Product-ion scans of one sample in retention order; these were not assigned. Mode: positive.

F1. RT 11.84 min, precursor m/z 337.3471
m/z	86.1090	137.1322	285.1946	298.3160	308.8950	316.7366	321.1902	321.3046	325.2378	337.3496
Height	12	12	14	12	12	12	16	12	12	100

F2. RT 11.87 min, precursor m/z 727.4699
m/z	87.0432	184.0753	258.1683	589.5489	704.4719	704.9777	724.9935	725.1551	725.4964	727.4747
Height	9	14	3	3	5	3	19	4	10	100

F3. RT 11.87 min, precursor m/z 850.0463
m/z	184.0737	252.8888	274.9554	451.9594	615.4892	675.9973	805.5232	808.0020	808.9954	850.0479
Height	40	8	9	8	9	14	9	100	21	26

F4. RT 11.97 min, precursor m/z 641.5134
m/z	81.0272	111.0440	117.0893	157.1181	303.2157	307.1027	381.2874	634.1813	638.4410	641.5096
Height	4	4	4	5	7	5	5	4	6	100

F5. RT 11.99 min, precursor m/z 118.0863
m/z	116.9717	117.0732	117.9598	117.9813	118.0859	118.1205
Height	12	2	11	2	100	2

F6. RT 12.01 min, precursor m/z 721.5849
m/z	86.0944	125.0011	184.0733	185.0786	577.5208	578.5206	579.5276	718.5620	719.5602	721.5864
Height	2	2	100	4	13	4	2	5	3	48

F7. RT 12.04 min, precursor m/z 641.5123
m/z	108.0451	115.9642	117.0888	186.1218	247.0476	265.9005	339.2928	548.6874	575.9954	641.5141
Height	4	4	5	4	4	4	5	4	4	100

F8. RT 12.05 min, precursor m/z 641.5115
m/z	235.1607	333.1840	423.2652	535.6550	546.3628	583.3737	638.6283	639.0123	639.4514	641.5093
Height	4	5	4	4	4	6	4	6	4	100

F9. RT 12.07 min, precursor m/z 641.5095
m/z	204.0415	262.2626	264.2787	283.2688	338.2824	503.8300	623.0605	638.9248	639.4257	641.5164
Height	4	5	4	5	7	4	4	5	4	100

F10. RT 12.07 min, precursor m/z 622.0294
m/z	95.0875	233.1855	337.2753	339.2867	601.5204	619.3695	619.4510	619.5292	620.3749	622.0272
Height	8	6	13	19	9	31	8	9	8	100

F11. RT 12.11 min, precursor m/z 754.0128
m/z	87.0447	184.0735	203.1248	390.3095	611.5341	709.3853	711.3870	733.4869	733.9916	754.0154
Height	18	100	16	18	24	19	24	23	23	99

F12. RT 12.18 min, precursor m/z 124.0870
m/z	116.9738	124.0873
Height	6	100

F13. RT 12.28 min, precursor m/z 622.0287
m/z	337.2747	339.2924	393.9754	455.9865	601.5204	602.5215	619.3668	619.5292	620.3699	622.0287
Height	19	20	8	8	14	10	23	12	10	100

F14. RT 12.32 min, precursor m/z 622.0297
m/z	204.9754	246.9235	371.9660	475.9803	515.3287	601.5363	619.3725	619.5336	620.3740	622.0311
Height	5	6	4	4	4	4	14	6	7	100

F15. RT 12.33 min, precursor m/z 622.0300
m/z	247.9316	393.9763	395.9711	413.9769	464.8291	475.9988	619.3715	619.5325	620.3650	622.0358
Height	8	9	6	6	5	14	15	9	9	100

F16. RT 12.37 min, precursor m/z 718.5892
m/z	184.0740	266.2840	267.2911	284.2971	538.5179	539.5214	556.5320	557.5353	574.4953	577.5170
Height	56	20	11	33	62	25	100	36	9	14

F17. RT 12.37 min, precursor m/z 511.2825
m/z	81.0216	135.0034	142.9391	160.9489	276.8683	287.0587	351.1509	508.5879	509.5800	511.2822
Height	6	7	100	15	6	7	7	13	7	44

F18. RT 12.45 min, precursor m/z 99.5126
m/z	97.0105	97.0804	98.0083
Height	100	10	24

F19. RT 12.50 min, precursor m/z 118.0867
m/z	112.9558	118.0852
Height	3	100

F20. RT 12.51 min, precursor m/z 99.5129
m/z	88.0014	97.0091	97.9974
Height	44	100	24

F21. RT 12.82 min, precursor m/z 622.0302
m/z	208.9140	263.9403	393.9645	455.9913	540.0053	619.3129	619.3715	620.3754	620.4528	622.0287
Height	6	5	6	7	5	5	38	11	6	100

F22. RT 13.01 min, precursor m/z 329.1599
m/z	80.9488	95.0225	100.0748	162.8961	225.1136	230.8880	245.8721	263.8975	282.8990	329.1581
Height	14	12	9	9	10	10	10	11	12	100

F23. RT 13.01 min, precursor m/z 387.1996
m/z	111.1129	183.1132	186.9688	338.3563	341.1898	352.2833	373.1854	385.1792	385.2636	387.2034
Height	7	7	8	7	8	7	10	8	31	100

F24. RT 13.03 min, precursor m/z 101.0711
m/z	98.0070	101.0713
Height	17	100

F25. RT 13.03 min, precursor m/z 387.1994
m/z	80.9477	84.0925	148.9599	215.9844	220.8657	240.1757	282.8199	338.3365	385.2603	387.1958
Height	16	8	7	7	14	6	6	7	46	100

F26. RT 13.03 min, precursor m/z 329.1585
m/z	162.9059	235.8969	246.8832	258.8854	259.8990	263.8862	265.8885	286.9100	304.9113	329.1602
Height	13	16	24	23	13	28	17	14	15	100

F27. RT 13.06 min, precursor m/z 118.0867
m/z	95.9421	118.0873
Height	5	100

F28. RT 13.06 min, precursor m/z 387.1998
m/z	165.9646	284.1609	295.0439	295.1838	304.9893	344.7975	384.7661	385.2550	385.2914	387.2014
Height	10	11	9	10	12	11	11	81	34	100

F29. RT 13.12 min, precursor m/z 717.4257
m/z	87.0442	184.0724	193.1596	441.2246	497.2779	498.2822	576.5098	692.5186	715.5316	717.4277
Height	18	13	9	7	97	25	5	6	5	100

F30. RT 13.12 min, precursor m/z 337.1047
m/z	80.9323	124.0723	133.0829	168.0660	179.0879	319.2191	334.8813	335.1341	335.2255	337.1023
Height	8	8	8	10	10	11	8	14	10	100

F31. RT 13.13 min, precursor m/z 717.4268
m/z	87.0432	184.0758	193.1575	203.1271	233.1727	287.1891	497.2816	498.2811	576.4930	717.4231
Height	14	15	11	13	20	13	100	15	14	90

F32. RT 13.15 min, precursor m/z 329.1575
m/z	140.0659	256.9592	257.9217	262.8931	263.8904	265.8900	271.2034	281.9048	285.8987	329.1581
Height	16	14	13	15	60	26	14	31	13	100

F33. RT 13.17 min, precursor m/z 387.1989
m/z	228.8806	244.0543	251.0034	273.0326	316.2987	384.2889	385.1060	385.2484	385.2910	387.2000
Height	8	8	9	8	10	14	13	55	14	100

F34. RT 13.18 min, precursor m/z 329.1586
m/z	81.0703	190.9043	222.8715	258.8890	263.8910	281.9046	282.9015	284.1694	285.0195	329.1595
Height	10	14	11	12	22	18	10	17	10	100

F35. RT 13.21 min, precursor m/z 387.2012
m/z	197.0813	199.0531	217.0504	283.1497	304.9779	341.1871	342.1949	343.8660	385.2523	387.1973
Height	8	8	5	7	7	6	8	11	86	100

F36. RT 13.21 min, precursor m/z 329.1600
m/z	129.8969	162.9047	189.0025	230.8898	235.8970	240.8870	263.8864	265.8810	284.8066	329.1583
Height	14	26	12	12	12	14	54	16	12	100

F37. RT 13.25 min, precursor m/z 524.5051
m/z	190.8987	250.2556	251.2535	264.2690	268.2655	488.4855	506.4265	506.4926	507.4967	522.5686
Height	13	97	14	43	16	16	10	100	14	11

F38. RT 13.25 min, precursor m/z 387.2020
m/z	85.0990	89.0631	191.0016	192.8730	317.0428	339.3446	341.1949	385.2605	385.2997	387.1999
Height	7	10	9	7	7	12	18	57	20	100

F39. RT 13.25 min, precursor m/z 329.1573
m/z	162.9051	240.8717	262.8951	263.8986	264.8845	281.9021	283.1528	284.8054	285.9178	329.1559
Height	22	13	12	32	13	30	29	17	19	100

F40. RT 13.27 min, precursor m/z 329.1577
m/z	80.9496	228.8956	262.9049	263.8874	265.8907	281.9054	282.8991	286.3068	317.7368	329.1576
Height	9	11	11	22	10	17	10	12	9	100

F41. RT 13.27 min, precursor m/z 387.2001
m/z	80.9456	83.0213	340.7933	342.2038	364.7975	384.2849	385.2333	385.2602	385.2878	387.1986
Height	13	6	8	11	6	7	16	38	21	100

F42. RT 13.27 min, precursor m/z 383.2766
m/z	82.9458	108.0411	144.0558	191.8919	192.8779	243.9665	337.2281	338.3467	340.8589	383.2757
Height	12	8	7	9	10	9	9	19	9	100

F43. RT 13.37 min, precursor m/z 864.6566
m/z	87.0450	184.0719	258.1674	502.3493	524.1746	693.5402	844.4281	845.4207	860.9185	864.6522
Height	3	2	4	2	2	2	4	2	2	100

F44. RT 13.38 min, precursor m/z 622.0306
m/z	175.1281	190.9030	455.9927	457.1982	495.2645	551.3254	573.3627	619.3701	620.3746	622.0283
Height	6	8	7	6	14	6	6	74	12	100

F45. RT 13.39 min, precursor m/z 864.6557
m/z	184.0739	200.1251	502.3365	645.5482	808.1577	844.4265	845.4232	860.8385	861.5992	864.6556
Height	3	2	3	2	2	2	2	2	2	100

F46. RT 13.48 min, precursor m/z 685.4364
m/z	100.0812	117.0944	406.8114	528.6360	613.0707	618.5118	629.0777	647.3657	648.3792	685.4351
Height	3	3	2	2	2	4	3	4	2	100

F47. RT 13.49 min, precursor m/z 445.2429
m/z	101.1031	107.9681	150.8998	216.9161	276.9170	381.9611	435.9919	443.2714	443.3378	445.2409
Height	8	15	7	7	9	8	10	11	44	100

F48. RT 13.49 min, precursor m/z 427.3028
m/z	190.8982	206.1279	208.9276	284.8120	398.2320	403.2356	425.0316	425.2136	425.4536	427.2998
Height	5	5	7	6	8	5	6	7	11	100

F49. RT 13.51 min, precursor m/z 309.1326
m/z	82.9426	83.0826	137.0100	140.0707	255.0073	266.8708	273.0335	285.0116	307.2158	309.1319
Height	16	13	13	9	15	11	11	12	10	100

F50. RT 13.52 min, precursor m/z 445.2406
m/z	148.9397	186.0279	383.7526	390.7140	397.8594	400.2390	443.1988	443.2962	443.3329	445.2435
Height	7	5	5	7	5	5	10	9	26	100

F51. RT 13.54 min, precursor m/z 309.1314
m/z	80.9518	82.9456	140.9001	140.9586	141.1630	162.9096	177.1540	196.0612	307.1896	309.1305
Height	11	17	6	7	5	6	5	7	6	100

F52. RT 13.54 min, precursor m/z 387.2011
m/z	135.1188	140.0158	235.0127	247.9806	255.1360	266.2605	331.1816	349.1874	385.2555	387.2019
Height	7	6	6	6	9	7	6	7	57	100

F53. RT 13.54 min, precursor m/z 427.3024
m/z	74.9110	189.1620	209.9150	258.8901	300.9849	332.1586	423.9799	424.4514	425.4547	427.2987
Height	14	15	10	14	11	9	9	12	11	100

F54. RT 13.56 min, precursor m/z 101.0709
m/z	90.0001	98.0081	101.0695
Height	5	13	100

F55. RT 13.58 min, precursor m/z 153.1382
m/z	151.9404	152.0446	152.0842	152.1184	152.9408	153.0476	153.0656	153.0994	153.1396
Height	5	11	5	4	5	5	10	4	100

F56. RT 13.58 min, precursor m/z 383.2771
m/z	80.9476	88.0472	192.0017	216.9235	323.1197	338.3368	358.8859	362.0349	381.2535	383.2752
Height	8	8	8	10	8	19	8	8	9	100

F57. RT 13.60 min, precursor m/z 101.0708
m/z	88.9904	101.0701
Height	10	100

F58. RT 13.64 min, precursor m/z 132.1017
m/z	86.0886	93.0020	97.0106	100.0137	106.0137	111.0177	120.0267	121.9565	123.9645	132.1054
Height	35	26	46	46	41	59	100	32	25	74

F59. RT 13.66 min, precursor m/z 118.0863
m/z	116.9597	117.9565	117.9776	118.0866	118.1301
Height	11	9	14	100	6

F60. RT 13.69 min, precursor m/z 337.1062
m/z	99.0784	191.0079	224.0208	255.1240	286.3488	287.0306	319.2650	335.1862	335.2206	337.1042
Height	12	11	9	12	17	9	11	9	13	100

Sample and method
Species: Mus musculus
Acquired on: maXis
Sample: treatment: saline, Streptococcus; material: small intestine
Project: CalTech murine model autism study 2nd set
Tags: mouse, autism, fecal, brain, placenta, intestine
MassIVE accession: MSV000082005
